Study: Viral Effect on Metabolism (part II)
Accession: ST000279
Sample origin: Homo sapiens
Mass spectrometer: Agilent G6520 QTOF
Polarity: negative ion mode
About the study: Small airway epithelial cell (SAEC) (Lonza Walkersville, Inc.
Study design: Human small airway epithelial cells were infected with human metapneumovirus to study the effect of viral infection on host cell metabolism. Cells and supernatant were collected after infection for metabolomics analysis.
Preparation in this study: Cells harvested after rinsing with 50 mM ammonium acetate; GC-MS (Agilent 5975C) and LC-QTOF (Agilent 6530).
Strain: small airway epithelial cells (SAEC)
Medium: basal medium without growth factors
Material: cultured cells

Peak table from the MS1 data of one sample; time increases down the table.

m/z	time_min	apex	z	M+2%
463.286	20.33	1.3e3	-	-
463.294	20.34	1.4e3	-	-
335.901	20.36	1.2e3	-	-
188.939	20.38	1.6e3	-	-
275.105	20.39	1.1e3	-	-
461.287	20.41	1.5e3	-	-
176.976	20.43	1.0e3	-	-
499.272	20.44	1.1e3	-	-
345.012	20.46	1.0e3	-	-
171.138	20.48	1.3e3	-	-
487.279	20.48	1.1e3	-	-
247.056	20.49	3.4e3	-	-
271.081	20.51	1.2e3	-	-
419.273	20.51	9.9e2	-	-
210.918	20.53	2.3e3	-	-
198.956	20.53	1.4e3	-	-
253.022	20.54	2.4e3	-	-
186.977	20.54	1.9e3	-	-
257.924	20.56	1.3e3	-	-
214.912	20.56	1.2e3	-	-
475.295	20.56	9.9e2	-	-
143.108	20.58	1.5e3	-	-
448.271	20.58	1.4e3	-	-
202.053	20.63	1.0e3	-	-
259.922	20.68	1.2e3	-	-
499.273	20.68	1.0e3	-	-
325.020	20.69	1.5e3	-	-
215.036	20.69	1.0e3	-	-
173.078	20.71	1.2e3	-	-
487.278	20.73	1.1e3	-	-
253.218	20.74	1.0e3	-	-
609.357	20.76	1.5e3	-	-
263.037	20.76	1.1e3	-	-
293.891	20.76	1.1e3	-	-
274.881	20.76	9.9e2	-	-
499.279	20.79	1.0e3	-	-
186.979	20.88	1.9e3	-	-
417.269	20.88	1.0e3	-	-
365.233	20.89	1.3e3	-	-
463.289	20.91	1.5e3	-	-
176.981	20.91	1.2e3	-	-
477.333	20.93	1.1e3	-	-
419.269	20.93	1.0e3	-	-
276.222	20.94	2.2e3	-	-
248.973	20.94	1.9e3	-	-
173.079	20.96	1.0e3	-	-
176.930	20.98	1.8e3	-	-
583.340	20.98	1.4e3	-	-
477.327	20.99	1.0e3	-	-
442.015	21.01	1.1e3	-	-
365.239	21.01	1.1e3	-	-
338.896	21.01	1.0e3	-	-
297.202	21.03	1.5e3	-	-
474.281	21.03	1.0e3	-	-
253.070	21.04	1.5e3	-	-
325.018	21.04	1.2e3	-	-
543.959	21.08	3.1e3	1	12
156.948	21.08	2.8e3	-	-
192.069	21.08	1.0e3	-	-
270.884	21.13	1.1e3	-	-
565.324	21.14	1.1e3	-	-
591.336	21.21	1.4e3	-	-
188.942	21.23	1.5e3	-	-
253.216	21.23	1.2e3	-	-
227.201	21.24	1.6e3	-	-
214.913	21.26	1.3e3	-	-
463.289	21.28	1.3e3	1	-
112.985	21.28	1.1e3	-	-
459.308	21.29	1.7e3	-	-
609.351	21.29	1.5e3	-	-
419.273	21.29	1.1e3	-	-
461.286	21.33	1.4e3	-	-
271.028	21.34	1.5e3	-	-
263.038	21.36	1.3e3	-	-
216.920	21.36	1.1e3	-	-
489.287	21.39	1.4e3	-	-
275.106	21.41	1.0e3	-	-
255.027	21.41	9.9e2	-	-
270.879	21.43	1.3e3	-	-
186.978	21.44	1.9e3	-	-
209.069	21.48	1.6e3	-	-
380.901	21.49	1.0e3	-	-
249.025	21.53	2.1e3	-	-
176.982	21.53	1.2e3	-	-
260.918	21.53	1.1e3	-	-
499.274	21.54	1.4e3	-	-
448.273	21.54	1.2e3	-	-
359.200	21.54	1.1e3	-	-
259.919	21.58	1.2e3	-	-
473.279	21.59	1.9e3	-	-
293.890	21.59	1.1e3	-	-
253.217	21.61	1.0e3	-	-
259.922	21.63	1.2e3	-	-
365.236	21.64	1.4e3	-	-
423.272	21.66	1.3e3	-	-
274.879	21.66	1.1e3	-	-
210.920	21.68	2.8e3	-	-
608.381	21.68	1.0e3	-	-
325.021	21.69	1.1e3	-	-
116.998	21.69	1.1e3	-	-
440.871	21.74	1.3e3	-	-
255.024	21.74	1.2e3	-	-
271.024	21.79	1.3e3	-	-
275.105	21.79	1.0e3	-	-
450.314	21.83	1.5e3	-	-
188.941	21.83	1.3e3	-	-
288.912	21.83	1.3e3	-	-
463.295	21.83	1.2e3	-	-
176.980	21.83	1.1e3	-	-
440.868	21.84	1.6e3	-	-
474.837	21.86	1.2e3	-	-
448.268	21.86	9.9e2	-	-
214.912	21.89	1.4e3	-	-
345.012	21.89	9.9e2	-	-
255.024	21.94	1.2e3	-	-
330.995	21.96	9.9e2	-	-
461.289	21.98	1.3e3	-	-
463.283	22.01	1.1e3	-	-
288.908	22.04	1.2e3	-	-
254.905	22.04	1.2e3	-	-
365.235	22.08	1.2e3	-	-
297.201	22.08	1.1e3	-	-
398.864	22.11	1.0e3	-	-
214.916	22.13	1.3e3	-	-
275.108	22.13	1.0e3	-	-
274.881	22.16	1.3e3	-	-
249.023	22.23	1.8e3	-	-
274.883	22.24	1.4e3	-	-
398.860	22.26	1.1e3	-	-
356.994	22.29	1.6e3	-	-
253.071	22.29	1.6e3	-	-
249.025	22.31	2.2e3	-	-
176.978	22.31	1.3e3	-	-
271.028	22.33	1.5e3	-	-
167.025	22.33	1.4e3	-	-
275.106	22.34	1.2e3	-	-
448.266	22.34	1.1e3	-	-
463.291	22.38	1.0e3	-	-
397.861	22.39	1.3e3	-	-
196.904	22.39	1.1e3	-	-
263.037	22.41	1.1e3	-	-
489.280	22.41	1.1e3	-	-
325.021	22.41	9.9e2	-	-
248.971	22.44	1.4e3	-	-
370.867	22.49	1.2e3	-	-
260.919	22.49	1.2e3	-	-
195.030	22.49	1.0e3	-	-
288.912	22.58	1.5e3	-	-
263.041	22.58	1.3e3	-	-
448.267	22.58	9.9e2	-	-
198.955	22.59	1.8e3	-	-
255.025	22.59	1.3e3	-	-
380.901	22.61	1.5e3	-	-
432.263	22.63	1.1e3	-	-
435.285	22.64	1.7e3	-	-
293.891	22.64	1.4e3	-	-
176.981	22.68	1.2e3	-	-
188.940	22.69	1.4e3	-	-
263.038	22.69	1.2e3	-	-
176.930	22.74	2.2e3	-	-
116.999	22.74	1.2e3	-	-
908.053	22.74	1.2e3	-	-
395.866	22.74	1.1e3	-	-
345.013	22.74	1.0e3	-	-
215.035	22.76	1.1e3	-	-
254.905	22.78	1.4e3	-	-
270.881	22.81	1.3e3	-	-
518.847	22.84	1.3e3	-	-
461.283	22.84	1.0e3	-	-
325.022	22.86	1.0e3	-	-
176.977	22.89	1.2e3	-	-
983.998	22.91	1.3e3	-	-
473.280	22.93	1.6e3	-	-
288.913	22.94	1.5e3	-	-
391.247	22.96	1.0e3	-	-
260.920	23.01	1.5e3	-	-
270.880	23.03	1.0e3	-	-
270.883	23.13	1.4e3	-	-
216.920	23.14	1.2e3	-	-
205.054	23.14	1.1e3	-	-
337.236	23.14	1.1e3	-	-
168.963	23.18	1.3e3	-	-
356.994	23.19	2.3e3	-	-
270.934	23.23	1.0e3	-	-
380.903	23.24	1.6e3	-	-
98.952	23.26	1.8e3	-	-
306.076	23.26	1.6e3	-	-
263.039	23.26	1.1e3	-	-
450.309	23.26	1.0e3	-	-
476.839	23.29	1.1e3	-	-
294.890	23.34	1.6e3	-	-
210.920	23.36	3.2e3	-	-
325.022	23.38	1.1e3	-	-
198.956	23.39	1.5e3	-	-
380.897	23.39	1.2e3	-	-
176.978	23.39	1.1e3	-	-
271.027	23.41	1.9e3	-	-
473.275	23.41	1.3e3	-	-
450.315	23.41	1.1e3	-	-
174.060	23.44	1.9e3	-	-
